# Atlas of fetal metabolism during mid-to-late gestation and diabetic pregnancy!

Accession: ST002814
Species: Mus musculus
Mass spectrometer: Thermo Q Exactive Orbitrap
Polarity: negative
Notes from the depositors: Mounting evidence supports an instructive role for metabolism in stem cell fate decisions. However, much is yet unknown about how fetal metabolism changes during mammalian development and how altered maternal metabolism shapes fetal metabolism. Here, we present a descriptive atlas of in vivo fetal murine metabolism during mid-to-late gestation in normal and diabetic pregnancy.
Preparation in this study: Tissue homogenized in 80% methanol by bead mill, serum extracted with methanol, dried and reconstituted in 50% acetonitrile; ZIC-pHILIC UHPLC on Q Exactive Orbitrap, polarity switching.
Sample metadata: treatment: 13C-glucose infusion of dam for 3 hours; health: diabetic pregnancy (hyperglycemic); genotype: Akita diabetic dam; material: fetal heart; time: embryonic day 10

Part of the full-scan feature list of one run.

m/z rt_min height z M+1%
134.0814 4.80 2.4e4 - -
267.0839 4.80 1.9e4 - -
417.9053 4.80 1.7e4 - -
146.9456 4.80 1.6e4 - -
176.0559 4.85 1.8e5 1 9
179.0668 4.85 1.3e5 - -
115.0026 4.85 1.2e5 - -
339.9276 4.85 1.1e5 - -
136.0065 4.85 7.3e4 - -
123.9878 4.85 6.5e4 - -
341.1205 4.85 5.8e4 - -
209.9488 4.85 5.3e4 - -
447.1923 4.85 4.9e4 - -
357.9385 4.85 4.9e4 - -
162.9393 4.85 4.1e4 - -
124.9831 4.85 3.2e4 - -
372.1264 4.85 3.2e4 - -
338.9313 4.85 2.6e4 - -
358.0545 4.85 2.5e4 - -
231.9435 4.85 2.5e4 - -
196.0725 4.85 2.5e4 - -
152.9186 4.85 2.4e4 - -
148.9695 4.85 2.4e4 - -
298.0783 4.85 2.1e4 - -
105.0546 4.85 1.8e4 - -
121.0331 4.85 1.4e4 - -
533.2291 4.90 2.3e5 1 24
251.0887 4.90 1.7e5 - -
267.0739 4.90 1.2e5 - -
151.0253 4.90 1.1e5 - -
278.1251 4.90 9.0e4 - -
101.9798 4.90 6.3e4 - -
277.1231 4.90 5.9e4 - -
296.0739 4.90 5.0e4 - -
100.0519 4.90 5.0e4 - -
300.0941 4.90 3.4e4 - -
368.1491 4.90 2.2e4 - -
152.9856 4.90 1.6e4 - -
201.1129 4.95 2.6e5 1 12
131.0089 4.95 1.2e5 - -
112.0142 4.95 1.0e5 - -
251.0322 4.95 6.8e4 - -
512.2549 4.95 6.0e4 1 26
250.0682 4.95 4.3e4 - -
200.0024 4.95 4.1e4 - -
215.9872 4.95 3.0e4 - -
310.0971 4.95 2.6e4 - -
136.0144 4.95 2.6e4 - -
283.1338 4.95 2.6e4 - -
309.1306 4.95 1.7e4 - -
225.0438 4.95 1.6e4 - -
245.1143 4.95 1.5e4 - -
187.0719 5.01 1.5e5 - -
150.0387 5.01 5.7e4 - -
253.0502 5.01 3.3e4 - -
188.0360 5.01 2.0e4 - -
180.0021 5.01 1.9e4 - -
139.9981 5.01 1.8e4 - -
82.0287 5.01 1.5e4 - -
222.0267 5.01 1.5e4 - -
235.9537 5.06 3.6e5 - -
126.0188 5.06 2.2e5 - -
317.1010 5.06 1.2e5 1 12
209.0412 5.06 1.1e5 - -
489.2029 5.06 8.9e4 1 28
471.1922 5.06 7.2e4 1 24
499.1875 5.06 6.5e4 1 26
476.1714 5.06 5.0e4 - -
223.9925 5.06 3.9e4 - -
279.0836 5.06 3.6e4 - -
207.0257 5.06 3.2e4 - -
165.0297 5.06 2.9e4 - -
328.9754 5.06 2.7e4 - -
390.1345 5.06 2.6e4 - -
229.0078 5.06 2.5e4 - -
100.0394 5.06 2.0e4 - -
203.0920 5.06 1.6e4 - -
357.1342 5.06 1.6e4 - -
211.1088 5.06 1.4e4 - -
95.0240 5.12 2.0e5 - -
266.0634 5.12 8.5e4 - -
231.0235 5.12 7.4e4 - -
323.1286 5.12 6.1e4 - -
132.1021 5.12 5.4e4 - -
313.9314 5.12 5.0e4 - -
414.1711 5.12 4.6e4 - -
320.1619 5.12 4.2e4 - -
137.0236 5.12 4.2e4 - -
288.0605 5.12 4.2e4 - -
195.0441 5.12 3.5e4 - -
168.0272 5.12 3.4e4 - -
146.0643 5.12 2.8e4 - -
316.1406 5.12 2.6e4 - -
237.9505 5.12 2.6e4 - -
182.9503 5.12 2.5e4 - -
166.0611 5.12 2.3e4 - -
163.0144 5.12 2.2e4 - -
145.9982 5.12 2.1e4 - -
171.0407 5.12 1.7e4 - -
418.1834 5.12 1.7e4 - -
